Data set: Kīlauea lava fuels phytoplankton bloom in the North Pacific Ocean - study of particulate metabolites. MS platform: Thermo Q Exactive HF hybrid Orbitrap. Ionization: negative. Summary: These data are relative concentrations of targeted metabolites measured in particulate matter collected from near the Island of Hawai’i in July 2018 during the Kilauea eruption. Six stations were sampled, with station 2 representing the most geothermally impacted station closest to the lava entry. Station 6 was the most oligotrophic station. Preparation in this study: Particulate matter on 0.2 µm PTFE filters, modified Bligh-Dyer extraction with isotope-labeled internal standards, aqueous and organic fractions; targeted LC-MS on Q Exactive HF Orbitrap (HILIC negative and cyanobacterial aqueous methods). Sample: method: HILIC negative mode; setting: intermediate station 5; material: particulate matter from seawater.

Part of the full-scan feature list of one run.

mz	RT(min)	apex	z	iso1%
89.0232	10.73	3.5e4	-	-
128.8137	10.76	5.2e4	-	-
99.9247	10.77	1.1e5	-	-
197.9576	10.77	5.5e4	-	-
236.1139	10.79	2.3e5	-	-
286.1067	10.79	1.9e5	-	-
625.9937	10.79	5.7e4	-	-
125.8989	10.80	1.2e5	-	-
288.1038	10.80	8.7e4	-	-
340.9634	10.80	8.1e4	-	-
259.9211	10.80	6.4e4	-	-
332.9164	10.80	4.2e4	-	-
338.9663	10.82	9.8e4	-	-
302.9897	10.82	6.7e4	-	-
132.4911	10.82	4.6e4	-	-
169.0974	10.82	4.2e4	-	-
128.5154	10.83	1.1e5	-	-
677.0011	10.83	1.0e5	-	-
245.0432	10.85	2.6e5	-	-
488.4926	10.85	9.4e4	-	-
730.0041	10.85	8.8e4	-	-
596.4971	10.85	7.7e4	-	-
396.9124	10.85	7.6e4	-	-
398.9097	10.85	7.3e4	-	-
257.9393	10.85	5.4e4	-	-
695.3337	10.87	2.7e5	-	-
694.0021	10.87	2.2e5	-	-
836.0096	10.87	2.0e5	-	-
329.4831	10.87	1.8e5	-	-
802.0050	10.87	1.2e5	-	-
676.3354	10.87	8.8e4	-	-
490.4903	10.87	8.5e4	-	-
783.6701	10.88	9.9e4	-	-
621.9996	10.88	7.9e4	-	-
137.9172	10.88	5.1e4	-	-
838.0070	10.90	3.0e5	1	34
163.0427	10.90	2.1e5	-	-
354.9863	10.90	1.6e5	-	-
597.4952	10.90	8.9e4	-	-
382.4868	10.90	7.7e4	-	-
491.4886	10.90	7.6e4	-	-
515.3273	10.90	7.4e4	-	-
260.7610	10.90	6.8e4	-	-
501.6532	10.90	6.5e4	-	-
437.4864	10.90	6.0e4	-	-
328.4846	10.91	3.0e5	-	-
125.9454	10.91	2.8e5	-	-
123.9483	10.91	2.6e5	-	-
364.8897	10.91	2.5e5	-	-
696.0002	10.91	2.3e5	-	-
310.9023	10.91	2.2e5	-	-
462.9902	10.91	2.2e5	-	-
292.8919	10.91	2.1e5	-	-
233.9242	10.91	2.0e5	-	-
837.0074	10.91	1.9e5	-	-
838.6730	10.91	1.9e5	-	-
301.9829	10.91	1.8e5	-	-
303.9801	10.91	1.7e5	-	-
209.9339	10.91	1.7e5	-	-
130.5033	10.91	1.7e5	-	-
696.6650	10.91	1.6e5	-	-
355.9850	10.91	1.6e5	-	-
697.3315	10.91	1.6e5	-	-
839.3379	10.91	1.4e5	-	-
464.9871	10.91	1.4e5	-	-
463.9886	10.91	1.3e5	-	-
106.9216	10.91	1.3e5	-	-
660.6640	10.91	1.3e5	-	-
108.9187	10.91	1.3e5	-	-
345.1309	10.91	1.2e5	-	-
366.8867	10.91	1.2e5	-	-
489.4915	10.91	1.2e5	-	-
250.9765	10.91	1.2e5	-	-
623.9967	10.91	1.1e5	-	-
383.4851	10.91	1.1e5	-	-
801.3417	10.91	1.0e5	-	-
127.9424	10.91	1.0e5	-	-
588.6612	10.91	9.3e4	-	-
299.9860	10.91	8.9e4	-	-
199.9698	10.91	7.2e4	-	-
140.9173	10.93	3.4e5	-	-
694.6689	10.93	3.3e5	-	-
203.0558	10.93	3.1e5	-	-
268.9018	10.93	2.2e5	-	-
498.3258	10.93	2.1e5	-	-
234.9215	10.93	1.7e5	-	-
409.9864	10.93	1.4e5	-	-
517.9903	10.93	1.4e5	-	-
256.9664	10.93	1.3e5	-	-
91.9656	10.93	1.2e5	-	-
659.3330	10.93	1.2e5	-	-
692.6703	10.93	1.1e5	-	-
270.8987	10.93	1.1e5	-	-
515.9930	10.93	9.3e4	-	-
230.9039	10.93	8.3e4	-	-
358.9804	10.93	7.4e4	-	-
697.9982	10.93	7.0e4	-	-
150.8598	10.94	2.6e5	-	-
499.6572	10.94	2.2e5	-	-
287.9119	10.94	2.2e5	-	-
